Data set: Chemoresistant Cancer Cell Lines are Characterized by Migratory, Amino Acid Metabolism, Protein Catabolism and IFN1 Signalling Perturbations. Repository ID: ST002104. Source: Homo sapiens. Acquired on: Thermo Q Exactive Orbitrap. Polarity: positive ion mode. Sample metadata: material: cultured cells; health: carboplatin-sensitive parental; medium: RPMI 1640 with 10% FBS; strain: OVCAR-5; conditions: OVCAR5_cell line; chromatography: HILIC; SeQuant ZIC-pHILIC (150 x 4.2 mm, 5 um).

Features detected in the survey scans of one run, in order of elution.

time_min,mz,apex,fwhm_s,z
0.15,331.2537,7.0e5,42,-
0.19,145.0046,2.1e6,13,-
0.20,233.9240,8.8e5,27,-
0.22,141.1135,5.9e5,5,-
0.25,144.9393,9.4e5,14,-
0.25,215.0355,5.9e5,56,-
0.31,235.9220,1.1e6,20,-
0.38,145.0032,2.5e6,10,-
0.38,146.9641,9.4e5,8,-
0.41,212.0846,5.7e5,9,-
0.46,144.9628,2.3e6,4,-
0.53,144.9598,2.4e6,8,-
0.55,144.9375,1.4e6,34,-
0.56,146.9915,2.4e6,8,-
0.56,147.0253,6.2e5,40,-
0.58,421.0547,7.4e5,13,-
0.61,209.1649,6.1e5,30,-
0.66,146.9587,1.3e6,16,-
0.67,279.1589,5.7e5,6,-
0.70,144.9603,2.4e6,4,-
0.70,501.7153,5.9e5,12,-
0.76,463.6821,6.0e5,45,-
0.79,144.9654,3.4e6,29,-
0.79,145.0052,2.7e6,5,-
0.82,145.0266,1.4e6,86,-
0.90,144.9579,1.5e6,7,-
0.90,100.1120,5.8e5,41,-
0.94,146.9961,1.2e6,67,-
0.94,418.7769,6.9e5,57,-
0.99,145.0045,2.2e6,11,-
0.99,147.0031,9.3e5,12,-
1.04,144.9616,2.6e6,6,-
1.04,698.5439,6.0e5,7,-
1.07,233.9391,8.8e5,15,-
1.08,146.9603,1.1e6,13,-
1.08,331.2538,7.8e5,10,-
1.10,145.0011,2.9e6,17,-
1.11,227.6769,6.2e5,15,-
1.14,146.9995,1.4e6,9,-
1.16,324.8066,6.0e5,4,-
1.17,144.1031,6.9e5,13,-
1.17,684.5719,6.8e5,79,-
1.20,212.1057,5.7e5,15,-
1.22,351.7519,6.5e5,15,-
1.22,501.7157,6.1e5,57,-
1.22,144.9566,5.7e5,15,-
1.23,249.1847,6.1e5,36,-
1.23,376.7472,5.6e5,25,-
1.25,144.9655,2.9e6,9,-
1.25,147.0029,9.9e5,4,-
1.25,240.7937,8.4e5,61,-
1.25,235.8744,6.7e5,11,-
1.26,146.9598,1.3e6,17,-
1.26,168.0687,7.9e5,15,-
1.26,463.6819,6.8e5,8,-
1.26,326.8232,6.3e5,21,-
1.28,331.7244,7.1e5,4,-
1.28,224.1280,6.7e5,24,-
1.34,146.9643,8.1e5,13,-
1.37,702.4968,6.1e5,9,-
1.41,331.2537,7.2e5,15,-
1.45,463.6820,6.6e5,48,-
1.46,145.0005,2.9e6,10,-
1.48,144.9592,2.1e6,9,-
1.54,239.1388,7.1e5,105,-
1.54,227.1874,6.0e5,41,-
1.57,424.7413,6.8e5,26,-
1.57,146.9335,6.6e5,130,-
1.57,194.1177,6.1e5,69,-
1.57,146.9737,5.7e5,9,-
1.60,147.0287,6.1e5,112,-
1.63,144.9621,2.2e6,11,-
1.63,147.0026,1.2e6,8,-
1.63,331.2541,8.8e5,22,-
1.64,145.0026,2.7e6,11,-
1.64,144.9664,2.3e6,14,-
1.64,147.0000,1.4e6,23,-
1.64,146.9642,1.1e6,11,-
1.66,276.7278,1.0e6,16,-
1.67,376.7478,5.6e5,26,-
1.75,146.9896,2.6e6,94,-
1.76,168.0687,5.9e5,7,-
1.76,215.0355,5.9e5,28,-
1.83,144.9634,2.8e6,5,-
1.83,146.9611,1.4e6,5,-
1.89,146.9960,1.2e6,22,-
1.92,144.9975,2.7e6,21,-
1.95,209.1648,6.5e5,80,-
1.98,287.8149,5.8e5,26,-
1.99,332.1218,9.6e5,45,-
1.99,150.1123,8.9e5,66,-
1.99,326.8232,5.7e5,15,-
2.01,422.7442,5.6e5,58,-
2.02,144.9360,1.4e6,75,-
2.08,331.2533,9.1e5,11,-
2.10,145.0045,2.5e6,5,-
2.10,147.0032,1.0e6,8,-
2.13,235.9219,1.1e6,9,-
2.14,146.9638,6.7e5,9,-
2.16,144.9346,1.2e6,23,-
